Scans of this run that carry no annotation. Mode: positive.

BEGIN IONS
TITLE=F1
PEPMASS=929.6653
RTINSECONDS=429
929.6667 100
928.1540 13
853.5789 16
795.5433 14
737.4968 18
679.4597 23
621.4200 17
563.3722 22
505.3260 13
447.2961 12
233.1746 15
186.1245 19
175.1347 12
99.0776 14
END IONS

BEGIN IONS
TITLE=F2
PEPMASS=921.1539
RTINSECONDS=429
737.5010 52
679.4604 65
621.4205 58
505.3381 57
331.2296 54
302.2089 66
273.1876 84
244.1664 100
233.1743 60
215.1443 81
186.1239 79
175.1314 80
157.1200 52
117.0883 79
END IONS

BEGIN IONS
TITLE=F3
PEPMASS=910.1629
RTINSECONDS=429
349.2602 26
291.2174 42
262.1960 39
233.1755 97
204.1546 31
175.1322 100
166.1264 33
157.1198 34
137.1057 40
117.0879 85
115.0727 31
108.0828 31
99.0770 29
87.0393 26
END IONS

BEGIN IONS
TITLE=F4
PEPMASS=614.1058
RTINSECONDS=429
611.5206 26
505.3369 30
447.2966 29
273.1934 25
233.1749 79
195.1484 29
175.1311 50
166.1247 61
157.1197 36
137.1045 46
117.0875 65
115.0713 25
108.0826 100
99.0773 36
END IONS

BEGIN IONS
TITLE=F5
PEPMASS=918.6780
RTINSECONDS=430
795.5439 50
737.4995 64
679.4625 61
621.4205 63
563.3804 50
447.2973 58
302.2085 85
273.1871 89
244.1665 100
233.1745 74
215.1448 70
186.1227 78
175.1316 92
117.0877 87
END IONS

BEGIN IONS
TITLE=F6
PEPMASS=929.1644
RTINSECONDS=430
929.1649 100
926.6940 15
795.5464 20
737.5035 24
679.4635 36
621.4189 30
563.3727 30
505.3357 19
447.2912 18
331.2278 17
186.1229 18
157.1217 19
157.1034 16
117.0887 29
END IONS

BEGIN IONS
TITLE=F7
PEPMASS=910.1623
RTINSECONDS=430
349.2596 31
291.2162 64
262.1968 54
233.1749 100
204.1534 41
175.1317 100
166.1270 29
159.1376 21
157.1212 28
137.1048 29
117.0880 73
115.0724 28
108.0824 25
101.0921 28
END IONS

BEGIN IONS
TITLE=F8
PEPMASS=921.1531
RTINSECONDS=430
795.5429 89
737.5001 88
679.4590 73
621.4196 99
563.3771 73
447.2961 92
302.2078 78
273.1886 95
244.1662 77
233.1750 69
215.1458 79
186.1235 96
175.1316 90
117.0883 100
END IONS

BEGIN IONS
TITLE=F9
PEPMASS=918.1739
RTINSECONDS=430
795.5407 63
737.5020 74
679.4615 98
621.4197 61
563.3763 64
302.2090 72
273.1878 100
244.1659 99
233.1748 63
215.1448 95
186.1236 88
175.1316 98
157.1195 62
117.0877 79
END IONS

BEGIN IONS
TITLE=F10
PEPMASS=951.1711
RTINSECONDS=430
921.1580 66
679.4656 80
621.4171 78
505.3385 69
447.2917 65
360.2530 68
302.2104 73
273.1888 97
244.1663 82
215.1448 76
186.1238 71
175.1303 100
157.1003 70
117.0881 75
END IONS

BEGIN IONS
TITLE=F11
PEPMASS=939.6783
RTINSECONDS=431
910.1674 24
349.2581 28
320.2405 30
291.2173 54
262.1949 52
233.1746 100
175.1325 100
159.1351 35
157.1185 32
137.1040 36
117.0893 51
115.0729 35
101.0925 24
87.0394 25
END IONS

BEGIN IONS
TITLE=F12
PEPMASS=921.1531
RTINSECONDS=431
795.5421 54
737.5007 50
679.4609 54
621.4196 52
563.3782 50
331.2272 58
302.2077 80
273.1874 100
244.1669 88
233.1741 62
215.1437 83
186.1227 73
175.1315 95
117.0880 84
END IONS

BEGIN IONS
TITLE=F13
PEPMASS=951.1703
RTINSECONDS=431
795.5499 55
737.4992 63
621.4169 67
447.2984 50
331.2297 66
302.2106 71
273.1897 87
244.1655 66
233.1745 84
215.1454 63
186.1220 69
175.1314 91
157.1218 57
117.0886 100
END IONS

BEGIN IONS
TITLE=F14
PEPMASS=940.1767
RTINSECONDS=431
938.6306 37
407.3008 23
349.2613 31
291.2190 48
262.1956 42
233.1753 100
204.1529 30
195.1489 31
175.1316 99
159.1358 34
157.1223 33
137.1049 40
117.0901 75
99.0757 23
END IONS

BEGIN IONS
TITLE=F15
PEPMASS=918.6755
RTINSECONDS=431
737.5029 68
679.4598 62
621.4189 59
563.3793 69
505.3379 68
447.2949 63
302.2084 77
273.1863 100
244.1654 88
233.1746 69
215.1456 80
186.1231 86
175.1313 98
117.0873 73
END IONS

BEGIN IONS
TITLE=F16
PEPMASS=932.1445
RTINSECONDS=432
932.1428 100
930.1697 11
929.6668 18
929.1660 16
911.6202 1
853.5816 2
795.5450 3
737.5017 2
679.4594 2
621.4293 2
447.2902 2
244.1659 2
186.1237 2
99.0762 2
END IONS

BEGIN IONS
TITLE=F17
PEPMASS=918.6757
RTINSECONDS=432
795.5434 72
737.5011 82
679.4598 78
621.4176 85
505.3377 67
447.2944 63
302.2083 84
273.1878 82
244.1655 82
233.1748 78
215.1453 73
186.1234 100
175.1322 79
117.0877 80
END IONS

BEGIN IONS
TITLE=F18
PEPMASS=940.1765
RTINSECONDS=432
378.2803 29
349.2607 31
320.2351 30
291.2182 59
262.1971 43
233.1739 87
204.1548 36
175.1317 100
166.1261 30
157.1210 38
137.1036 30
117.0883 49
108.0826 32
101.0922 33
END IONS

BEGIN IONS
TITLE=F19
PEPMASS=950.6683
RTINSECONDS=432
737.5010 83
679.4593 66
621.4191 81
563.3878 59
447.2939 55
360.2498 57
302.2076 68
244.1676 69
233.1732 72
215.1451 58
186.1235 73
175.1317 100
117.0880 82
101.0928 56
END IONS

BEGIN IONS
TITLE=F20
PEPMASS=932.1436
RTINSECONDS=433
932.1442 100
930.1661 8
929.6666 13
929.1678 14
737.4917 2
679.4577 3
621.4169 2
563.3801 2
505.3374 2
273.1868 2
244.1642 2
186.1240 2
157.1171 2
117.0882 2
END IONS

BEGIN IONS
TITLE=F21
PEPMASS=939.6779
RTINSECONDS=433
349.2605 20
320.2383 33
291.2158 70
262.1985 26
233.1768 69
204.1536 26
175.1327 100
166.1251 38
157.1192 34
137.1042 19
117.0880 61
115.0733 40
108.0827 27
99.0766 19
END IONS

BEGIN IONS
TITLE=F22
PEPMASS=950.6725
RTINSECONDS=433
921.1514 52
853.5888 65
737.4987 65
679.4658 74
563.3774 67
389.2587 49
331.2287 59
273.1857 92
244.1657 100
233.1736 51
215.1451 77
186.1227 96
117.0880 70
99.0757 50
END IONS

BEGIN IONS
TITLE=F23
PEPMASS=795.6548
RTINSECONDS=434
371.3579 31
314.3135 22
313.3079 100
256.2363 16
255.2697 73
255.2334 80
233.1701 12
197.2254 29
175.1347 18
159.1343 20
117.0877 48
101.0928 11
89.0549 13
85.1007 17
END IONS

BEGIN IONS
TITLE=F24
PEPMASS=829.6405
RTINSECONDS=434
829.6346 100
827.6411 8
826.6995 2
826.5862 3
826.5337 2
825.6390 5
731.1060 3
511.5618 2
309.2120 3
291.1662 3
256.2336 2
255.2353 4
233.1727 4
185.1655 2
END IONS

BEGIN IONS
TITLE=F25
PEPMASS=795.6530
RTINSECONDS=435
793.6146 15
792.6483 15
371.3509 21
314.3152 36
313.3128 100
256.2679 17
256.2343 14
255.2681 84
255.2329 61
197.2278 14
175.1330 21
141.1659 20
117.0885 26
85.0972 28
END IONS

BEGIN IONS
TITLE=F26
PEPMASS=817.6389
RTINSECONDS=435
817.6373 100
815.6235 75
814.7245 3
814.6032 5
813.5945 7
673.4099 3
656.5997 3
655.6014 7
654.6068 15
637.5917 5
636.5942 9
458.3127 4
307.2390 4
255.2320 9
END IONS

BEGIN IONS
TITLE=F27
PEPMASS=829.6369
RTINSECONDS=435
829.6365 100
827.6362 6
827.5925 5
826.6907 3
826.6146 2
825.7020 2
773.5535 2
765.6403 2
647.4824 2
291.2215 2
282.2455 2
273.1790 2
267.1856 2
255.2358 4
END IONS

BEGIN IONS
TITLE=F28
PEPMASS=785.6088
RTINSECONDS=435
785.6101 100
783.5949 19
782.6703 4
782.5753 2
782.0178 2
781.6518 7
737.5053 3
348.7579 2
262.2498 2
256.2322 3
255.2296 6
251.1653 3
195.1531 2
157.1384 2
END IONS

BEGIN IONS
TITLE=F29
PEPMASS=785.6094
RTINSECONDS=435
785.6133 100
783.6382 10
783.5948 13
783.5416 2
782.6783 3
782.6232 3
782.5922 3
781.6688 3
302.2079 2
256.2399 2
255.2351 4
157.1229 3
117.0878 5
115.0744 3
END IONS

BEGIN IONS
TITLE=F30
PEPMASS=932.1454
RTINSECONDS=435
932.1450 100
930.1661 10
929.6702 13
929.1624 11
853.5883 2
795.5522 2
737.5050 2
679.4523 3
621.4174 3
563.3785 2
447.2928 2
186.1227 3
175.1314 3
117.0856 2
END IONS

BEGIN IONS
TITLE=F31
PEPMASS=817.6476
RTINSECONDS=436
817.6366 100
815.6239 42
815.5022 5
814.6183 7
813.6263 7
655.6135 10
654.6005 27
637.5927 11
636.5927 15
618.5786 7
281.2421 5
280.2643 6
255.2358 6
176.1324 4
END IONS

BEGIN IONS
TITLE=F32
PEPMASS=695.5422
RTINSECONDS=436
695.5419 100
693.5900 7
693.2526 3
692.5481 5
577.4893 4
498.3458 4
441.3869 3
409.2401 3
271.2258 3
267.2462 4
234.1789 3
227.1929 4
115.0710 3
100.1069 3
END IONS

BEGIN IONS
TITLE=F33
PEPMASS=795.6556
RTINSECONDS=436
795.6555 15
793.5590 20
792.5677 18
371.3519 21
371.3185 14
313.3100 100
313.2656 19
281.2455 23
255.2654 56
253.1557 15
197.2267 44
141.1635 26
101.0930 23
99.1132 20
END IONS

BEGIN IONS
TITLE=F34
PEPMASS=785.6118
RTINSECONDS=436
785.6116 100
783.6052 6
782.6494 3
781.6656 2
781.6165 2
663.4529 1
558.4262 2
273.1875 2
256.2388 2
255.2293 4
175.1348 2
117.0895 2
115.0736 2
101.0927 2
END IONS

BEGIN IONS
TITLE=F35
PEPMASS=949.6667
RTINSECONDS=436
946.6450 53
946.1405 98
945.6428 73
621.4241 65
447.3010 54
302.2107 67
273.1865 85
233.1771 81
215.1417 68
186.1225 86
175.1319 100
157.1213 61
117.0874 62
101.0921 72
END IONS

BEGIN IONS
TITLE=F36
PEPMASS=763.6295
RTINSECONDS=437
763.6383 5
761.5753 8
761.5222 12
469.3370 5
315.2866 4
271.2684 4
269.2468 6
256.2357 15
255.2339 100
241.2144 10
177.1058 5
175.1303 6
117.0890 7
115.0702 6
END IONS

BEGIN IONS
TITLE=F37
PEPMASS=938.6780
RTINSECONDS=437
349.2619 24
300.2187 20
291.2151 52
262.1968 40
233.1760 94
204.1525 28
195.1475 32
175.1309 100
166.1276 20
157.1211 37
117.0882 71
115.0726 38
101.0927 34
99.0773 33
END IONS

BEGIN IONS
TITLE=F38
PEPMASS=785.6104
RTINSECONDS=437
785.6101 100
783.5990 13
782.6555 2
782.6028 4
781.6479 6
366.1457 2
291.2194 4
281.2481 4
255.2302 8
187.1373 2
175.1257 4
157.0980 3
117.0886 5
99.0757 2
END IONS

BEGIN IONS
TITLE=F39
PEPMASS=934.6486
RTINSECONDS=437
933.1428 20
932.6483 61
932.1434 100
931.6429 100
291.2173 4
262.1934 4
233.1752 9
175.1304 9
166.1250 3
157.1205 5
117.0892 7
115.0713 4
101.0918 4
99.0772 5
END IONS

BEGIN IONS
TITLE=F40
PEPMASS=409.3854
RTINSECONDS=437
409.3860 100
407.3661 21
313.2895 18
271.2466 16
259.2435 25
257.2206 32
231.2081 27
215.1808 17
203.1772 18
191.1785 31
177.1640 39
149.1303 16
123.1141 42
109.1009 23
END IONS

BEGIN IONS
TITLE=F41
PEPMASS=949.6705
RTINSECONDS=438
946.6407 81
946.1436 100
945.6449 98
302.2091 46
273.1870 67
244.1664 66
233.1759 46
186.1256 37
175.1324 51
157.1199 44
117.0880 69
115.0721 38
101.0919 42
99.0766 43
END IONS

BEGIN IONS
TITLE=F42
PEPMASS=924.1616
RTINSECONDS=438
795.5455 66
737.4955 54
679.4575 58
621.4173 56
563.3873 55
505.3396 63
447.2959 53
302.2083 79
273.1870 92
244.1645 69
215.1451 60
175.1319 100
157.1247 60
117.0871 92
END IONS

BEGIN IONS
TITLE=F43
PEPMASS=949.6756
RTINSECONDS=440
946.6395 69
946.1378 100
945.6384 96
911.6163 32
795.5480 32
737.5036 32
679.4580 50
505.3397 42
331.2269 33
302.2084 43
273.1870 34
175.1330 53
117.0873 43
101.0928 33
END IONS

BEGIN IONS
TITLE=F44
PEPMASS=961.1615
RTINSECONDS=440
961.1642 100
959.6520 40
959.1919 11
958.6772 10
958.1727 10
957.6697 4
957.1823 4
911.6349 3
737.4979 3
679.4576 4
621.4414 3
621.4066 4
389.2603 3
175.1329 4
END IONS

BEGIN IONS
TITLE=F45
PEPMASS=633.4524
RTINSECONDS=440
505.3389 37
389.2586 31
196.1358 24
195.8040 36
195.1449 28
175.1303 73
166.1246 33
137.1053 41
118.0920 33
117.0881 90
115.0718 39
108.0819 100
99.0763 35
87.0389 36
END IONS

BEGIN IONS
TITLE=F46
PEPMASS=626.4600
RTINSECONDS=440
624.0352 30
623.0308 100
541.0106 11
394.9715 4
233.1741 12
175.1316 24
166.1260 11
137.1054 4
117.0872 17
115.0727 6
108.0825 18
101.0931 4
99.0758 7
87.0420 8
END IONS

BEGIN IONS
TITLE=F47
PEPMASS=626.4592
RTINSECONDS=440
624.0344 27
623.0312 100
541.0055 8
291.2199 9
233.1750 22
195.1493 7
175.1321 28
166.1251 10
137.1046 24
117.0883 36
115.0717 10
108.0831 20
99.0761 10
87.0413 15
END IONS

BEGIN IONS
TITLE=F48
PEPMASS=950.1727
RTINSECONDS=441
946.6434 47
946.1384 100
945.6409 40
795.5452 46
737.5058 51
679.4573 38
563.3799 43
505.3369 43
447.2952 44
331.2284 46
273.1866 50
244.1664 52
175.1310 60
117.0891 47
END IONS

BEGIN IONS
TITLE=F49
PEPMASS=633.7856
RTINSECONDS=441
563.3730 57
505.3321 41
447.2970 43
255.2346 37
244.1667 41
233.1750 43
195.1488 60
175.1317 51
166.1261 43
137.1056 100
117.0876 87
115.0722 38
108.0836 84
87.0397 47
END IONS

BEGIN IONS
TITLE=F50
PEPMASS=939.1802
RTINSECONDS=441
349.2663 22
291.2176 35
262.1947 40
233.1744 100
204.1541 25
175.1303 57
159.1383 22
157.1213 31
117.0884 65
115.0726 34
108.0827 52
101.0927 27
99.0764 50
87.0407 35
END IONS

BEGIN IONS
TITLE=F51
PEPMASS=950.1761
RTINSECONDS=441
946.6453 53
946.1401 79
679.4608 63
621.4185 59
563.3755 41
360.2506 41
331.2263 41
302.2075 54
273.1867 100
244.1672 78
215.1451 82
175.1322 56
117.0879 80
99.0770 43
END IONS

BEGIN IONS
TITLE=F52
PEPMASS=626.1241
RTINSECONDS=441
624.0334 17
623.0320 100
622.0320 10
541.0131 10
291.2138 5
287.9454 5
233.1746 15
175.1306 23
166.1257 11
157.1194 7
137.1047 11
117.0880 28
108.0822 20
87.0402 6
END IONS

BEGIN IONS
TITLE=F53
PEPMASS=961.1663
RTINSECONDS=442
961.1623 100
959.6586 16
959.1890 7
958.6871 8
958.1870 9
957.6742 2
911.6145 2
853.5724 2
795.5511 3
737.5093 2
679.4545 4
621.4054 2
505.3337 2
447.2939 2
END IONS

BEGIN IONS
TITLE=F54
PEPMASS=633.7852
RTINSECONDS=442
563.3766 33
505.3391 36
389.2567 43
244.1617 30
215.1474 54
195.8001 32
186.1226 27
175.1317 61
166.1257 44
137.1051 51
117.0871 63
108.0831 100
99.0746 41
87.0399 62
END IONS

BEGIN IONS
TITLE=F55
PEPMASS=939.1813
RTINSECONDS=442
349.2577 28
291.2153 42
262.1954 30
233.1745 86
204.1537 43
175.1313 100
166.1269 18
157.1209 43
117.0878 76
115.0727 44
108.0826 34
101.0929 32
99.0769 47
87.0393 26
END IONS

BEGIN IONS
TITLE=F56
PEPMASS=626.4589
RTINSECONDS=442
624.0338 30
623.0312 100
291.2175 11
233.1747 30
204.1544 13
195.1470 14
175.1310 51
166.1277 20
137.1041 27
117.0878 61
115.0726 14
108.0829 37
99.0769 11
87.0401 11
END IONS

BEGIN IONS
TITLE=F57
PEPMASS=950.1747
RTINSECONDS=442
946.6413 51
946.1370 74
853.5852 62
795.5408 70
737.4973 73
679.4638 85
621.4193 100
563.3779 59
505.3343 50
302.2067 63
273.1882 77
244.1647 77
186.1233 61
117.0879 73
END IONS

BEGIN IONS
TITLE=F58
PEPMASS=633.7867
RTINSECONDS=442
621.4200 36
447.2966 27
389.2575 25
244.1643 28
233.1729 39
215.1476 29
195.8089 27
175.1314 67
166.1257 41
137.1054 72
117.0883 96
108.0826 100
101.0924 34
99.0766 34
END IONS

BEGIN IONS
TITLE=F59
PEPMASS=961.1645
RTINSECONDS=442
961.1634 100
959.6575 12
959.1920 4
958.6929 7
958.1796 7
911.6186 1
853.5875 1
795.5447 3
737.5003 2
680.4641 1
679.4586 3
621.4171 2
563.3770 2
505.3296 1
END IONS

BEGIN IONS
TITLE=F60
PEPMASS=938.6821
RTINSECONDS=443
349.2595 46
320.2388 22
291.2168 53
262.1953 48
233.1753 72
204.1528 26
175.1319 92
157.1214 34
137.1048 33
117.0881 100
115.0727 32
108.0828 45
101.0913 28
99.0760 50
END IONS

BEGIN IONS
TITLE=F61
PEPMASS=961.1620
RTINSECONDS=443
961.1644 100
959.1871 9
958.6850 10
958.1840 9
957.6794 2
853.5902 2
795.5392 1
737.5006 1
679.4625 1
621.4188 2
563.3757 2
505.3376 1
389.2596 1
157.1210 1
END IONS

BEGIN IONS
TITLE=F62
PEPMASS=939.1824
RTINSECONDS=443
349.2594 24
291.2170 39
262.1955 53
233.1743 90
204.1524 32
175.1313 100
166.1256 26
157.1199 40
117.0886 60
115.0735 38
108.0830 39
101.0921 28
99.0759 43
87.0392 37
END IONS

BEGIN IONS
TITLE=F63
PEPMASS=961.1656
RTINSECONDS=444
961.1647 100
959.6651 6
959.1921 6
958.6823 9
958.1848 6
795.5400 1
737.4954 1
679.4620 1
621.4167 1
563.3770 1
505.3384 2
447.2921 1
175.1307 1
117.0877 1
END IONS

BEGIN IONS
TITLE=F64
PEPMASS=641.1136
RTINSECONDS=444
639.5145 59
638.9462 54
638.4399 71
505.3310 53
467.3044 66
438.2888 74
409.2675 57
389.2543 55
380.2451 53
248.1609 70
247.8292 93
175.1302 63
117.0883 100
81.0251 60
END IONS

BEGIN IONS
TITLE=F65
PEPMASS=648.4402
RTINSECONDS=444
648.4397 100
621.4099 4
563.3753 4
409.2646 5
386.2225 4
337.1028 10
313.1958 5
291.2150 5
233.1791 8
204.0911 4
193.7706 4
137.1060 5
117.0883 12
115.0713 5
END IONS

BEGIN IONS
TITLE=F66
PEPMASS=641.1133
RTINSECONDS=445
639.5192 73
638.4380 83
505.3338 60
467.8094 69
438.2865 100
409.2679 83
389.2517 74
273.1852 67
267.1784 68
248.1648 79
247.8291 69
215.1476 73
117.0871 92
99.0771 58
END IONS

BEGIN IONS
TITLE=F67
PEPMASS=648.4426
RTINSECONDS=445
648.4408 100
621.4229 6
447.2957 4
389.2539 4
338.1067 3
337.1028 14
267.1770 3
244.1671 3
233.1726 3
175.1315 5
157.1251 3
117.0886 10
108.0832 3
99.0758 4
END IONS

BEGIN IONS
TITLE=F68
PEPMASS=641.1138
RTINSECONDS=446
639.5151 81
467.3092 70
438.2897 74
409.7704 44
409.2647 48
389.2535 49
273.1888 71
267.1775 100
247.8302 87
244.1649 64
215.1445 53
186.1220 45
117.0884 58
81.0267 46
END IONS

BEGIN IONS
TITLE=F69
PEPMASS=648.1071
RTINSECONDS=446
648.1064 100
563.3774 2
467.3059 2
447.2852 2
409.2642 2
389.2499 2
337.1052 8
247.8306 2
233.1770 2
186.1262 2
175.1310 3
166.1230 2
117.0862 2
99.0774 3
END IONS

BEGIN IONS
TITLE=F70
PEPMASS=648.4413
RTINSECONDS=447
648.4424 100
621.4174 2
563.3751 2
338.1054 2
337.1046 12
305.8706 2
267.1744 2
247.8320 2
233.1744 2
186.1233 1
175.1327 4
137.1050 3
117.0885 4
99.0784 2
END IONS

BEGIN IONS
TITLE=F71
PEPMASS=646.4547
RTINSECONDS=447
646.4572 27
503.3078 27
445.2715 26
409.2696 35
386.2283 35
337.1088 100
233.1756 67
215.1425 33
186.1247 37
175.1300 65
166.1263 35
117.0877 35
99.0772 32
87.0393 36
END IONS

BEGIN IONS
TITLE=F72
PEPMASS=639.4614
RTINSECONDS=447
505.3360 76
496.3301 67
467.3102 67
447.2919 87
438.2885 98
409.7657 56
409.2704 76
389.2493 73
380.2503 71
273.1884 56
267.1760 100
247.8268 92
228.8178 61
186.1236 71
END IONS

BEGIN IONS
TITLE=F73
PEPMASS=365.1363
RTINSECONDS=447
365.1365 100
334.3118 7
333.1898 2
306.3170 2
292.2705 2
282.2874 2
264.2696 2
263.2668 2
252.2781 2
238.2526 2
201.1752 2
197.0847 2
105.0299 3
85.0266 2
END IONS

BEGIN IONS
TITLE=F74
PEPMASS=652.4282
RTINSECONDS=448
652.4255 13
649.7797 9
649.4445 24
649.1087 70
648.9201 3
648.7745 100
648.4425 22
648.0988 3
621.4159 3
338.1122 5
337.1060 39
247.0449 4
244.1688 3
117.0879 3
END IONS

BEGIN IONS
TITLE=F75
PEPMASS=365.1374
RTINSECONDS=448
365.1358 100
339.8334 1
336.8949 1
334.3120 6
318.8930 1
307.1677 1
276.1265 1
264.2671 2
243.0954 2
214.9769 1
206.0930 1
200.1343 1
117.0911 1
90.9742 1
END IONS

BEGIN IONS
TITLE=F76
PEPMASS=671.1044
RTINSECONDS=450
669.3949 17
667.5105 12
666.2365 13
649.1874 14
649.1060 50
648.7806 92
648.4461 79
648.1054 100
640.3775 14
617.3655 12
430.9134 19
362.9258 17
226.9509 66
215.8649 15
END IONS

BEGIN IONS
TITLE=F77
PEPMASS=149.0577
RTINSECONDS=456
149.0579 100
130.9705 7
130.9508 7
128.0187 5
124.9697 10
122.9664 15
116.9679 11
114.9504 5
113.9612 15
113.9462 7
105.9963 5
105.9297 5
105.0502 11
105.0318 33
END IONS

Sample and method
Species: Homo sapiens
Instrument: maXis
Material: skin
Clinical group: healthy
Title: DrugMetabolism
Keywords: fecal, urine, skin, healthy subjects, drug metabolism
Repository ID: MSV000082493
